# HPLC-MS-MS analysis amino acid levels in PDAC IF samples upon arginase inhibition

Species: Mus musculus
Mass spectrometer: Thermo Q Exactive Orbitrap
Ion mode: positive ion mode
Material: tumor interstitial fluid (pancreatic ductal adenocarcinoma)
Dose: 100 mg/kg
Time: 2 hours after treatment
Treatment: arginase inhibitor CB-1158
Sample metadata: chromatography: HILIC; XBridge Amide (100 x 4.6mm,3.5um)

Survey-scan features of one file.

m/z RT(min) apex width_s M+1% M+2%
147.1621 8.25 3.9e4 13 - -
189.1230 8.27 8.0e5 10 - -
227.0789 8.27 4.7e5 12 - -
129.1384 8.27 4.5e5 21 - -
150.1123 8.27 1.1e5 49 - -
227.1134 8.27 6.9e4 9 - -
286.9313 8.27 6.6e4 9 - -
124.0585 8.27 5.4e4 21 - -
228.9731 8.27 5.1e4 9 - -
157.0606 8.27 4.5e4 9 - -
304.0608 8.27 3.5e4 7 - -
150.0921 8.27 3.2e4 9 - -
203.1387 8.30 4.9e5 10 11 -
143.0813 8.30 2.5e5 12 - -
106.0861 8.30 2.4e5 12 - -
102.0913 8.30 1.5e5 33 - -
262.2009 8.30 1.4e5 36 - -
247.1396 8.30 1.0e5 10 - -
160.1078 8.30 6.6e4 9 - -
159.0762 8.30 4.2e4 20 - -
139.1133 8.30 4.1e4 7 - -
151.0863 8.30 3.8e4 19 - -
121.1002 8.30 3.3e4 19 - -
165.1132 8.30 3.3e4 10 - -
180.0862 8.32 8.5e5 19 7 -
120.1017 8.32 7.1e5 19 - -
131.1177 8.32 6.1e5 27 - -
194.1172 8.32 5.7e5 20 - -
96.9217 8.32 5.0e5 12 - -
215.2227 8.32 4.6e5 29 12 -
112.8955 8.32 4.5e5 13 - -
164.1279 8.32 3.3e5 14 - -
161.0918 8.32 3.3e5 12 - -
80.9478 8.32 2.6e5 23 - -
156.0419 8.32 2.6e5 20 - -
147.1683 8.32 2.4e5 23 - -
346.3308 8.32 1.8e5 13 - -
252.1437 8.32 1.7e5 23 - -
98.9187 8.32 1.5e5 10 - -
114.8926 8.32 1.3e5 17 - -
375.0976 8.32 1.1e5 13 - -
198.0523 8.32 1.1e5 12 - -
180.0896 8.32 1.1e5 6 - -
82.9448 8.32 8.9e4 10 - -
227.1386 8.32 8.7e4 14 - -
288.0742 8.32 7.8e4 10 - -
212.1225 8.32 6.9e4 10 - -
121.9743 8.32 6.3e4 19 - -
174.0331 8.32 6.1e4 12 - -
431.1394 8.32 5.6e4 10 - -
203.1833 8.32 5.5e4 26 - -
262.1281 8.32 5.1e4 7 - -
301.0286 8.32 5.0e4 10 - -
190.1182 8.32 4.9e4 9 - -
304.1746 8.32 4.8e4 6 - -
118.0826 8.32 4.5e4 14 - -
93.0648 8.32 4.2e4 26 - -
203.1022 8.32 3.8e4 10 - -
256.9821 8.32 3.6e4 7 - -
218.0332 8.32 3.6e4 13 - -
124.0754 8.32 3.3e4 12 - -
245.2332 8.35 4.8e5 39 14 -
158.1649 8.35 4.2e5 17 11 -
188.1754 8.35 3.1e5 34 - -
222.0045 8.35 2.9e5 15 - -
197.0893 8.35 1.9e5 12 - -
246.2059 8.35 1.7e5 27 - -
311.1235 8.35 1.6e5 7 - -
217.1180 8.35 1.4e5 10 - -
134.1173 8.35 1.2e5 24 - -
123.0844 8.35 8.0e4 32 - -
170.1286 8.35 7.6e4 19 - -
261.1304 8.35 5.9e4 13 - -
144.9273 8.35 5.3e4 7 - -
117.1019 8.35 4.4e4 20 - -
208.1329 8.35 3.7e4 10 - -
225.0341 8.35 3.7e4 9 - -
168.1226 8.35 3.5e4 6 - -
101.0709 8.37 6.7e5 21 - -
124.0868 8.37 3.8e5 16 - -
213.0632 8.37 3.3e5 10 - -
245.1856 8.37 3.1e5 12 - -
135.0026 8.37 6.5e4 12 - -
160.9013 8.37 6.4e4 7 - -
278.9549 8.37 5.7e4 7 - -
217.1043 8.37 5.2e4 10 - -
277.1042 8.37 5.1e4 14 - -
190.9714 8.37 4.7e4 9 - -
148.0426 8.37 4.6e4 7 - -
125.1071 8.37 4.3e4 12 - -
139.0176 8.37 3.9e4 19 - -
147.1174 8.37 3.3e4 7 - -
118.1224 8.39 6.9e5 13 7 -
247.1284 8.39 2.9e5 10 - -
146.0187 8.39 2.3e5 13 - -
348.0683 8.39 1.9e5 10 - -
202.9689 8.39 1.6e5 10 - -
218.9428 8.39 1.4e5 10 - -
186.9949 8.39 1.3e5 9 - -
94.9295 8.39 1.1e5 10 - -
150.9766 8.39 1.1e5 15 - -
237.9786 8.39 1.0e5 13 - -
180.9782 8.39 5.4e4 9 - -
239.1486 8.39 4.6e4 21 - -
418.2422 8.39 3.8e4 14 - -
236.9977 8.39 3.8e4 6 - -
91.1132 8.39 3.3e4 12 - -
310.1125 8.42 8.3e5 12 9 -
257.0029 8.42 2.6e5 9 - -
332.0942 8.42 2.2e5 10 - -
241.0293 8.42 1.9e5 9 - -
138.9381 8.42 1.6e5 16 - -
162.1678 8.42 1.6e5 17 - -
292.1020 8.42 1.4e5 9 - -
268.9666 8.42 1.2e5 10 - -
272.9769 8.42 1.2e5 7 - -
78.9555 8.42 1.1e5 16 - -
169.9647 8.42 9.8e4 7 - -
274.0918 8.42 9.2e4 12 - -
122.9642 8.42 8.7e4 10 - -
370.0499 8.42 8.7e4 6 - -
104.1206 8.42 7.1e4 17 - -
130.1588 8.42 6.8e4 29 - -
97.0283 8.42 6.0e4 13 - -
242.0524 8.42 5.3e4 22 - -
354.0761 8.42 4.7e4 7 - -
106.0498 8.42 3.6e4 19 - -
178.9710 8.44 2.7e5 9 - -
194.9450 8.44 1.7e5 9 - -
244.0940 8.44 1.5e5 9 - -
153.9909 8.44 1.4e5 9 - -
213.0152 8.44 1.1e5 10 - -
252.9927 8.44 7.0e4 6 - -
61.0479 8.44 3.6e4 14 - -
267.1334 8.47 1.8e5 11 - -
92.0163 8.47 1.8e5 12 - -
165.9661 8.47 1.7e5 14 - -
259.0576 8.47 1.3e5 17 - -
138.0257 8.47 1.2e5 7 - -
114.0548 8.47 1.1e5 52 - -
112.0756 8.47 4.6e4 13 - -
162.1232 8.49 6.3e5 16 - -
162.1347 8.49 6.0e5 16 - -
134.0185 8.49 5.6e5 13 - -
149.9926 8.49 4.3e5 13 - -
163.0799 8.49 2.4e5 17 - -
220.1651 8.49 2.2e5 16 - -
161.1527 8.49 2.0e5 14 - -
153.9999 8.49 1.7e5 9 - -
90.0864 8.49 1.2e5 14 - -
103.0389 8.49 1.1e5 14 - -
230.0784 8.49 1.0e5 9 - -
279.1907 8.49 1.0e5 7 - -
60.0804 8.49 9.1e4 16 - -
104.1470 8.49 8.3e4 16 - -
125.0210 8.49 7.8e4 6 - -
129.0669 8.49 7.0e4 12 - -
132.0193 8.52 7.3e5 14 - -
367.1489 8.52 5.8e5 13 31 -
265.2116 8.52 5.0e5 10 - -
77.0911 8.52 2.4e5 29 - -
163.0775 8.52 2.0e5 19 - -
110.0292 8.52 7.3e4 7 - -
155.0554 8.54 1.7e5 10 - -
177.0739 8.54 1.3e5 6 - -
172.0966 8.54 1.0e5 17 - -
290.1594 8.54 8.1e4 7 - -
85.0278 8.54 7.6e4 10 - -
162.0883 8.56 8.6e5 13 - -
192.0143 8.56 7.5e5 10 - -
162.1901 8.56 7.2e5 14 - -
162.1376 8.56 6.4e5 13 - -
176.0405 8.56 5.5e5 10 - -
152.0218 8.56 5.1e5 11 - -
162.1253 8.56 4.1e5 14 - -
416.1966 8.56 4.0e5 7 - -
298.1753 8.56 3.5e5 11 - -
207.9879 8.56 2.5e5 11 - -
432.1703 8.56 2.4e5 9 - -
161.1553 8.56 2.3e5 16 - -
86.0599 8.56 2.1e5 35 - -
315.1634 8.56 1.9e5 10 - -
75.0570 8.56 1.9e5 80 - -
301.1016 8.56 1.9e5 10 - -
230.0445 8.56 1.8e5 11 - -
171.0292 8.56 1.8e5 10 - -
323.0833 8.56 1.6e5 7 - -
90.0872 8.56 1.3e5 9 - -
90.0232 8.56 1.3e5 13 - -
307.1088 8.56 1.3e5 7 - -
131.0815 8.59 7.4e5 16 - -
90.0579 8.59 3.3e5 8 - -
169.0396 8.59 2.1e5 9 - -
271.0708 8.59 1.7e5 13 - -
72.0552 8.59 1.4e5 13 - -
124.0781 8.59 1.2e5 7 - -
90.0642 8.59 7.1e4 16 - -
264.1426 8.61 3.3e5 10 - -
249.1553 8.61 3.1e5 19 - -
125.0708 8.61 2.8e5 26 - -
185.0133 8.61 2.2e5 7 - -
87.0786 8.61 1.4e5 13 - -
427.1343 8.63 3.9e5 7 - -
132.7861 8.63 3.3e5 14 - -
131.3722 8.63 3.0e5 14 - -
180.0033 8.63 2.7e5 9 - -
255.0644 8.63 2.5e5 11 - -
164.0289 8.63 1.9e5 11 - -
190.1433 8.63 1.4e5 16 - -
214.0666 8.63 1.4e5 7 - -
231.1699 8.63 1.3e5 11 - -
121.0629 8.63 8.1e4 19 - -
168.1027 8.63 7.5e4 7 - -
78.0671 8.66 6.6e5 12 - -
124.0724 8.66 6.4e5 13 - -
290.1341 8.66 1.3e5 9 - -
124.0785 8.66 1.2e5 6 - -
384.1490 8.66 1.0e5 12 - -
64.5263 8.68 5.0e5 7 - -
144.1017 8.68 2.5e5 18 - -
191.1022 8.68 2.0e5 11 - -
329.1926 8.68 1.9e5 9 - -
378.0679 8.68 1.5e5 6 - -
120.0685 8.68 1.4e5 14 - -
194.0487 8.68 1.1e5 10 - -
362.0944 8.68 9.0e4 6 - -
225.1886 8.68 8.5e4 7 - -
419.2145 8.71 8.1e5 7 16 -
84.0440 8.71 5.5e5 9 - -
140.0428 8.71 3.6e5 9 - -
249.1306 8.71 3.2e5 9 - -
356.0767 8.71 2.7e5 9 - -
405.6343 8.71 2.4e5 7 - -
221.0181 8.71 2.1e5 13 - -
237.1804 8.71 1.8e5 13 - -
217.1292 8.71 1.7e5 17 - -
98.9829 8.71 1.4e5 7 - -
313.1072 8.71 9.9e4 14 - -
157.0970 8.71 8.5e4 10 - -
123.0965 8.71 7.3e4 19 - -
262.1281 8.73 8.1e5 9 - -
86.0963 8.73 6.0e5 7 - -
277.0831 8.73 5.9e5 7 - -
146.0923 8.73 5.5e5 13 - -
256.1892 8.73 5.3e5 10 - -
260.0521 8.73 4.9e5 10 - -
258.2605 8.73 4.7e5 14 - -
156.0168 8.73 2.4e5 16 - -
403.1947 8.73 2.1e5 7 - -
408.6423 8.73 2.0e5 6 - -
231.0973 8.73 1.9e5 9 - -
222.0587 8.73 1.9e5 6 - -
210.0227 8.73 1.8e5 13 - -
217.1541 8.73 1.7e5 7 - -
189.5585 8.73 1.4e5 9 - -
154.0433 8.73 1.4e5 7 - -
171.0634 8.73 1.4e5 9 - -
127.0802 8.73 1.3e5 10 - -
60.0808 8.73 1.3e5 6 - -
386.1672 8.73 1.2e5 10 - -
96.0442 8.73 9.9e4 96 - -
142.0859 8.73 9.0e4 30 - -
205.1184 8.73 6.6e4 9 - -
326.1072 8.75 7.4e5 11 - -
124.9989 8.75 6.2e5 10 - -
284.1059 8.75 3.0e5 9 - -
173.0919 8.75 2.4e5 16 - -
213.1228 8.75 2.3e5 16 - -
71.0723 8.75 1.5e5 7 - -
98.9835 8.75 1.4e5 10 - -
174.0625 8.75 1.3e5 11 - -
171.0954 8.75 1.2e5 19 - -
449.1263 8.75 1.1e5 7 - -
64.7772 8.75 9.8e4 9 - -
154.1000 8.75 8.8e4 11 - -
166.0261 8.75 7.0e4 6 - -
115.0631 8.75 6.9e4 11 - -
111.0552 8.75 6.0e4 29 - -
184.0730 8.78 8.6e5 11 - -
129.0656 8.78 5.7e5 14 - -
336.0868 8.78 5.6e5 10 - -
131.0339 8.78 3.4e5 10 - -
119.0580 8.78 2.4e5 9 - -
189.1230 8.78 2.4e5 11 - -
362.0829 8.78 2.3e5 10 - -
296.0828 8.78 2.3e5 16 - -
101.0344 8.78 2.2e5 11 - -
252.1436 8.78 2.0e5 11 - -
357.2123 8.78 1.7e5 10 - -
486.2197 8.78 1.5e5 9 - -
130.0431 8.78 1.4e5 13 - -
348.0885 8.78 1.2e5 8 - -
268.0597 8.78 1.1e5 6 - -
187.1074 8.78 1.0e5 11 - -
228.2317 8.78 6.4e4 22 - -
149.0574 8.80 8.6e5 11 - -
258.1319 8.80 6.6e5 11 - -
227.0333 8.80 2.2e5 10 - -
364.0634 8.80 1.5e5 13 - -
465.0995 8.80 1.4e5 10 - -
236.9921 8.80 1.3e5 14 - -
140.1078 8.80 1.2e5 29 - -
139.0865 8.80 1.1e5 32 - -
346.0461 8.80 1.1e5 14 - -
80.0494 8.80 1.1e5 63 - -
151.0963 8.80 1.0e5 62 - -
205.0968 8.80 9.8e4 13 - -
133.0316 8.80 8.9e4 23 - -
160.1080 8.80 7.6e4 14 - -
135.0599 8.80 7.4e4 7 - -
90.0912 8.82 8.5e5 19 - -
473.1643 8.82 4.1e5 9 - -
117.0656 8.82 3.3e5 14 - -
191.0399 8.82 2.6e5 9 - -
115.0694 8.82 2.5e5 37 - -
192.0239 8.82 2.4e5 11 - -
224.1252 8.82 2.2e5 12 - -
106.0861 8.82 2.1e5 17 - -
89.0547 8.82 2.0e5 11 - -
158.1536 8.82 1.6e5 13 - -
332.0751 8.82 1.3e5 7 - -
148.9025 8.82 1.1e5 9 - -
77.0724 8.82 1.1e5 6 - -
127.0865 8.82 1.1e5 46 - -
138.0537 8.82 1.0e5 19 - -
207.9979 8.85 4.6e5 12 - -
219.0971 8.85 3.3e5 9 - -
261.1443 8.85 2.9e5 7 - -
176.1278 8.85 2.5e5 12 - -
87.0440 8.85 2.4e5 13 - -
131.0469 8.85 2.0e5 10 - -
190.1183 8.85 1.9e5 9 - -
98.0575 8.85 1.4e5 14 - -
346.3308 8.85 1.2e5 9 - -
172.0605 8.85 1.1e5 7 - -
128.0705 8.87 6.3e5 75 11 17
362.1313 8.87 5.4e5 7 - -
205.1295 8.87 4.2e5 7 - -
229.1179 8.87 3.1e5 12 - -
222.1444 8.87 2.9e5 7 - -
167.0215 8.87 2.0e5 9 - -
157.0969 8.87 1.4e5 15 - -
243.0988 8.87 1.4e5 19 - -
419.3145 8.87 1.3e5 30 - -
245.0442 8.87 1.0e5 7 - -
109.0759 8.87 1.0e5 26 - -
139.0501 8.87 6.5e4 9 - -
168.1011 8.87 5.3e4 9 - -
431.1182 8.90 3.2e5 7 - -
60.0810 8.90 1.8e5 13 - -
138.0549 8.90 1.1e5 7 - -
475.9987 8.90 9.8e4 7 - -
135.9770 8.90 9.0e4 17 - -
198.0523 8.92 8.3e5 12 - -
118.0790 8.92 6.5e5 13 - -
144.0655 8.92 4.6e5 13 - -
174.1486 8.92 3.0e5 9 - -
356.0250 8.92 2.5e5 7 - -
146.1128 8.92 2.0e5 6 - -
369.0566 8.92 1.9e5 6 - -
469.0738 8.92 1.5e5 7 - -
147.1145 8.92 1.4e5 6 - -
198.9928 8.92 1.3e5 7 - -
394.9647 8.92 1.3e5 6 - -
229.9856 8.92 1.3e5 10 - -
157.0737 8.92 1.1e5 13 - -
407.9961 8.92 1.1e5 6 - -
89.1072 8.92 1.0e5 16 - -
209.0120 8.92 9.6e4 7 - -
438.0431 8.92 9.0e4 6 - -
145.0970 8.92 7.9e4 23 - -
193.9824 8.95 5.9e5 9 - -
270.1616 8.95 4.4e5 26 - -
245.2332 8.95 4.3e5 7 - -
276.0004 8.95 3.9e5 9 - -
210.9403 8.95 3.4e5 17 41 -
88.0392 8.95 3.4e5 9 - -
393.9806 8.95 3.1e5 6 - -
396.1745 8.95 3.0e5 7 - -
161.1302 8.95 2.9e5 7 - -
380.9491 8.95 2.7e5 6 - -
462.9672 8.95 2.6e5 6 - -
110.0712 8.95 2.4e5 14 - -
215.2228 8.95 2.2e5 9 - -
403.0997 8.95 1.9e5 6 - -
116.0341 8.95 1.8e5 12 - -
418.9051 8.95 1.7e5 6 - -
129.1386 8.95 1.4e5 12 - -
208.0478 8.95 1.2e5 10 - -
277.1042 8.95 1.0e5 10 - -
74.0236 8.95 9.7e4 10 - -
99.0552 8.95 9.6e4 16 - -
387.0286 8.95 9.4e4 13 - -
233.0783 8.95 9.1e4 13 - -
205.0417 8.95 8.5e4 11 - -
249.1075 8.95 8.4e4 7 - -
370.0513 8.95 5.4e4 7 - -
124.9998 8.97 4.5e5 7 - -
428.0240 8.97 3.4e5 9 - -
181.1276 8.97 3.3e5 11 - -
